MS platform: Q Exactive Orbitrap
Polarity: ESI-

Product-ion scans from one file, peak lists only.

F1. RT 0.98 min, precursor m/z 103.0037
59.0138|100;103.0037|7

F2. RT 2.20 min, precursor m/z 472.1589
106.0408|3;126.0671|3;128.0355|23;136.0402|3;145.0983|3;146.0462|4;147.0564|3;148.0406|10;163.0626|10;177.1030|4;189.1038|4;221.0935|9;233.0932|19;275.1150|7;300.1115|19;385.1628|7;404.1547|12;472.1595|100
